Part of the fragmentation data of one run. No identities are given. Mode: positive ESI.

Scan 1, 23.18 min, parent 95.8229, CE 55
peak_mz | 51.5589 | 59.6094 | 68.7242 | 86.3474 | 88.8074 | 89.6067
int | 87 | 99 | 93 | 99 | 93 | 100

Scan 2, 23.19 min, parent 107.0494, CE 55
peak_mz | 53.5181 | 57.4393 | 87.4089 | 87.6233 | 96.7939
int | 76 | 88 | 87 | 90 | 100

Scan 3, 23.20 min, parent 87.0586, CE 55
peak_mz | 53.2197 | 59.4605 | 62.1817 | 64.7717 | 65.3464 | 69.7539
int | 100 | 81 | 100 | 86 | 82 | 90

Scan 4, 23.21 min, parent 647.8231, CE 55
peak_mz | 55.2084 | 57.8363 | 64.8409 | 84.8097 | 95.4784 | 163.2649 | 172.2513 | 247.9863 | 314.9602 | 513.0515
int | 86 | 76 | 80 | 70 | 79 | 83 | 84 | 88 | 88 | 100

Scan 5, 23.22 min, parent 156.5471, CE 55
peak_mz | 55.0004 | 57.6368 | 71.1318 | 79.6545 | 89.1822 | 89.2671 | 104.3016 | 129.7717 | 130.5255 | 141.4134
int | 67 | 67 | 91 | 75 | 100 | 79 | 89 | 75 | 82 | 84

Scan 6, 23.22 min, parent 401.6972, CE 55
peak_mz | 59.9747 | 146.1114 | 150.0698 | 351.2936 | 372.2532
int | 77 | 94 | 100 | 83 | 84

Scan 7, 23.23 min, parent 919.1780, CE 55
peak_mz | 91.0661 | 107.9798 | 213.2600 | 591.7964 | 755.5415
int | 69 | 65 | 78 | 73 | 100

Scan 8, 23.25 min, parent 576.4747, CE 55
peak_mz | 52.9259 | 82.9502 | 92.1233 | 475.9880
int | 75 | 79 | 100 | 96

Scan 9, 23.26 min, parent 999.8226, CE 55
peak_mz | 259.9331 | 265.2861 | 378.7334 | 745.5060 | 838.4320
int | 83 | 99 | 84 | 100 | 90

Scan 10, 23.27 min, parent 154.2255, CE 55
peak_mz | 60.4467 | 61.2509 | 62.6718 | 63.1336 | 71.3878
int | 86 | 97 | 84 | 90 | 100

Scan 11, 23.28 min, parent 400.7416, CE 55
peak_mz | 59.7783 | 76.0618 | 79.6283 | 134.7228 | 161.1260 | 161.6528 | 170.9629
int | 72 | 89 | 100 | 98 | 84 | 98 | 87

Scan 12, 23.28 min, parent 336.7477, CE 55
peak_mz | 124.8298 | 164.0880 | 182.8155 | 217.1217 | 248.0017
int | 91 | 95 | 82 | 88 | 100

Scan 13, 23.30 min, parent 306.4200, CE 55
peak_mz | 61.5452 | 175.1769 | 207.2155 | 243.7063 | 246.0642
int | 80 | 97 | 100 | 97 | 89

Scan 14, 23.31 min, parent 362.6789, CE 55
peak_mz | 50.7672 | 57.2302 | 68.4184 | 72.3917 | 79.5272 | 252.6457 | 279.6680 | 309.4626 | 340.8968
int | 70 | 71 | 83 | 77 | 85 | 87 | 84 | 93 | 100

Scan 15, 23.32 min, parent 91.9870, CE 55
peak_mz | 51.8200 | 52.3384 | 53.2237 | 56.9117 | 57.9956 | 73.4922 | 74.4954 | 83.2441
int | 85 | 72 | 80 | 88 | 86 | 100 | 89 | 100

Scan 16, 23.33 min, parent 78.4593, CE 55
peak_mz | 50.1497 | 59.7518 | 75.2475 | 75.5494
int | 100 | 95 | 93 | 100

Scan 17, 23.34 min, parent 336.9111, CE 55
peak_mz | 55.5841 | 108.6035 | 108.9471 | 137.1419 | 160.4873 | 224.6565
int | 82 | 88 | 79 | 96 | 84 | 100

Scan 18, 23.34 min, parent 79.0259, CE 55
peak_mz | 50.8086 | 52.9668 | 54.7534 | 55.3492 | 56.8722 | 59.2281 | 69.1045 | 75.4751 | 75.5929
int | 79 | 85 | 88 | 85 | 84 | 79 | 89 | 94 | 100

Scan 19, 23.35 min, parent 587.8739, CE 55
peak_mz | 51.3094 | 52.8240 | 76.7704 | 94.8230 | 95.5480 | 108.1199 | 110.0639 | 145.9899
int | 70 | 73 | 83 | 89 | 81 | 93 | 100 | 98

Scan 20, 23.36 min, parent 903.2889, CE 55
peak_mz | 84.0832 | 94.9561 | 102.0467 | 113.0254 | 342.0249 | 456.0982 | 509.6506 | 682.1324
int | 77 | 83 | 83 | 78 | 100 | 90 | 93 | 100

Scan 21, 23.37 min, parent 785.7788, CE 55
peak_mz | 59.4882 | 75.5687 | 447.1709
int | 65 | 71 | 100

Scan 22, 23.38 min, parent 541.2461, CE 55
peak_mz | 57.2500 | 64.5161 | 66.2578 | 79.1907 | 93.3536 | 194.7111 | 280.8633
int | 77 | 92 | 73 | 79 | 78 | 93 | 100

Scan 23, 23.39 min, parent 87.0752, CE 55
peak_mz | 54.4082 | 54.4270 | 63.8041 | 64.0923 | 66.4074 | 67.5202 | 74.0263
int | 90 | 93 | 84 | 92 | 93 | 89 | 100

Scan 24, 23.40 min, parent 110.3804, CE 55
peak_mz | 50.7950 | 65.8817 | 66.7071
int | 75 | 100 | 85

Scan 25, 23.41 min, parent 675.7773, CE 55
peak_mz | 53.7207 | 96.2848 | 128.7053 | 150.9504 | 297.0417 | 441.0977
int | 69 | 86 | 75 | 100 | 78 | 93

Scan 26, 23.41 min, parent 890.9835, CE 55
peak_mz | 176.0078 | 314.9656 | 338.3322 | 357.1821 | 375.2138 | 589.4441 | 635.9164 | 678.7988
int | 84 | 74 | 83 | 77 | 74 | 90 | 100 | 89

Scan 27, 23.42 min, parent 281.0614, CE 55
peak_mz | 58.0571 | 74.5320 | 75.0490 | 114.8043 | 162.6777 | 261.7521
int | 90 | 74 | 86 | 88 | 100 | 99

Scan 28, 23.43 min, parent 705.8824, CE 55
peak_mz | 55.8905 | 55.9400 | 90.9203 | 650.0540
int | 73 | 70 | 77 | 100

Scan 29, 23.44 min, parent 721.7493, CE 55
peak_mz | 89.8880 | 108.0438 | 213.8991 | 267.8487 | 451.9618
int | 83 | 89 | 77 | 84 | 100

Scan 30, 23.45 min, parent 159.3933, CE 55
peak_mz | 51.1183 | 54.4241 | 57.1749 | 59.3244 | 62.1216 | 68.5991 | 90.5358 | 150.4671
int | 78 | 87 | 79 | 80 | 96 | 90 | 81 | 100

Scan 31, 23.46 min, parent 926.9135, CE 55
peak_mz | 158.2977 | 160.3237 | 284.5513 | 285.5707 | 410.2023 | 515.5011
int | 89 | 83 | 93 | 84 | 93 | 100

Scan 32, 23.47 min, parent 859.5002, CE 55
peak_mz | 373.8875 | 604.2634 | 716.6984 | 842.7360
int | 93 | 100 | 85 | 97

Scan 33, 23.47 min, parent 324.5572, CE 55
peak_mz | 57.4213 | 63.9216 | 105.3036 | 152.7671
int | 64 | 70 | 88 | 100

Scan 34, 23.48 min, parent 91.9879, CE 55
peak_mz | 51.7851 | 61.7677 | 68.6923
int | 100 | 84 | 89

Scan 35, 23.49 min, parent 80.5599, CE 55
peak_mz | 57.6682 | 62.3566
int | 100 | 100

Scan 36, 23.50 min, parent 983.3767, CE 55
peak_mz | 75.2925 | 101.5067 | 112.8214 | 135.4954 | 387.8855 | 388.5493 | 391.0644 | 578.6379
int | 85 | 76 | 76 | 78 | 77 | 100 | 77 | 89

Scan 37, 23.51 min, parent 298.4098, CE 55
peak_mz | 107.8873 | 253.1113 | 292.8309 | 293.9414
int | 89 | 98 | 100 | 99

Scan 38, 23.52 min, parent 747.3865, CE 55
peak_mz | 64.9937 | 89.9956 | 102.8635 | 161.9658 | 265.0221 | 510.5681 | 548.2072
int | 80 | 75 | 67 | 89 | 92 | 100 | 92

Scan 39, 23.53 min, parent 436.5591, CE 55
peak_mz | 80.9473 | 119.1354 | 134.8638 | 195.1714 | 342.1940 | 409.8570 | 410.4682
int | 77 | 100 | 84 | 68 | 84 | 73 | 79

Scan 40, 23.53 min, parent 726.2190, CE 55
peak_mz | 112.0357 | 168.1137 | 229.8227 | 578.8384 | 632.2852
int | 86 | 85 | 88 | 100 | 91

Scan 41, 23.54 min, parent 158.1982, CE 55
peak_mz | 61.6731 | 143.1883
int | 92 | 100

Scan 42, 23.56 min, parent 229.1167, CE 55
peak_mz | 51.8250 | 54.3909 | 60.5724 | 76.2820 | 80.4917 | 88.1976 | 89.8599 | 95.2353
int | 84 | 90 | 94 | 100 | 80 | 94 | 88 | 91

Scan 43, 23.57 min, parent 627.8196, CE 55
peak_mz | 53.0074 | 61.9376 | 104.0954 | 418.7896
int | 74 | 72 | 80 | 100

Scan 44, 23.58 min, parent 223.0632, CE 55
peak_mz | 54.0142 | 62.0342 | 91.9874 | 116.0126
int | 79 | 75 | 97 | 100

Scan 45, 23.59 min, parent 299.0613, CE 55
peak_mz | 51.9601 | 216.0430 | 248.7252 | 258.0002
int | 73 | 95 | 100 | 90

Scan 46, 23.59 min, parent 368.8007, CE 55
peak_mz | 82.9918 | 130.9531 | 157.1860 | 201.8031
int | 89 | 97 | 100 | 92

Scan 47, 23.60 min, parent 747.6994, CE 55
peak_mz | 52.9677 | 429.8251 | 541.7410 | 566.3392
int | 70 | 94 | 100 | 89

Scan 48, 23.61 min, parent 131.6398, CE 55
peak_mz | 51.2916 | 54.8088 | 55.3533 | 69.1466 | 75.9601 | 94.3764
int | 68 | 79 | 100 | 81 | 93 | 97

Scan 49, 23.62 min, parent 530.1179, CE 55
peak_mz | 76.9805 | 192.1571 | 204.2443 | 258.8665
int | 74 | 74 | 100 | 81

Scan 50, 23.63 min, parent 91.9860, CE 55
peak_mz | 71.2381 | 77.1565 | 89.6470
int | 90 | 84 | 100

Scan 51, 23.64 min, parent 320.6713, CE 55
peak_mz | 52.2586 | 61.8106 | 77.9838 | 79.3902 | 104.2581 | 123.3810 | 133.7607 | 168.3084 | 223.0665
int | 79 | 71 | 88 | 70 | 72 | 73 | 79 | 80 | 100

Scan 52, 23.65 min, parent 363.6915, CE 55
peak_mz | 55.6231 | 65.7604 | 71.8672 | 108.6759
int | 78 | 83 | 80 | 100

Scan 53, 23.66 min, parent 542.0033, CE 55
peak_mz | 58.1252 | 59.6526 | 61.2199 | 61.6031 | 66.8473 | 71.3058 | 85.5164 | 94.2287 | 183.3439 | 185.0262 | 440.5155
int | 78 | 86 | 79 | 90 | 83 | 77 | 81 | 85 | 96 | 100 | 92

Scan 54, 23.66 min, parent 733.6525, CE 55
peak_mz | 57.9073 | 59.7892 | 66.7193 | 371.8268 | 638.4832
int | 81 | 77 | 94 | 98 | 100

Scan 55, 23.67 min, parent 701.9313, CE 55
peak_mz | 50.0341 | 53.9791 | 84.0955 | 216.0455 | 323.0609 | 441.7578 | 523.1487 | 625.2245
int | 60 | 68 | 76 | 81 | 81 | 99 | 81 | 100

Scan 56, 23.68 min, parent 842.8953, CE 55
peak_mz | 77.9085 | 93.8717 | 104.8470 | 778.9778
int | 94 | 84 | 99 | 100

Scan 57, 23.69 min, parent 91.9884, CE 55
peak_mz | 69.2831
int | 100

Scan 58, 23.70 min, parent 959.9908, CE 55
peak_mz | 176.8909 | 181.0402 | 461.9004 | 855.1157
int | 82 | 89 | 92 | 100

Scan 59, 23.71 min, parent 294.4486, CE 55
peak_mz | 56.7970 | 62.3600 | 68.4532 | 169.8405 | 197.6088 | 230.8071 | 236.8669 | 266.5140
int | 64 | 80 | 80 | 96 | 89 | 92 | 100 | 91

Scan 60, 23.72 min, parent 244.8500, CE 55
peak_mz | 51.9608 | 65.1220 | 69.8626 | 87.0062 | 88.2955 | 93.8083
int | 74 | 77 | 73 | 100 | 81 | 92

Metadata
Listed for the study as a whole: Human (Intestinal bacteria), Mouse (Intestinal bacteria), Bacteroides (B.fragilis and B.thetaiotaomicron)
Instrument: Thermo Q-Exactive HF
Material: microbial cells
Time: 24 h
Treatment: 13C-labelled inulin tracer
Method: Fmoc-derivatization-LC-HRMS
This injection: sample source: Human feces
Data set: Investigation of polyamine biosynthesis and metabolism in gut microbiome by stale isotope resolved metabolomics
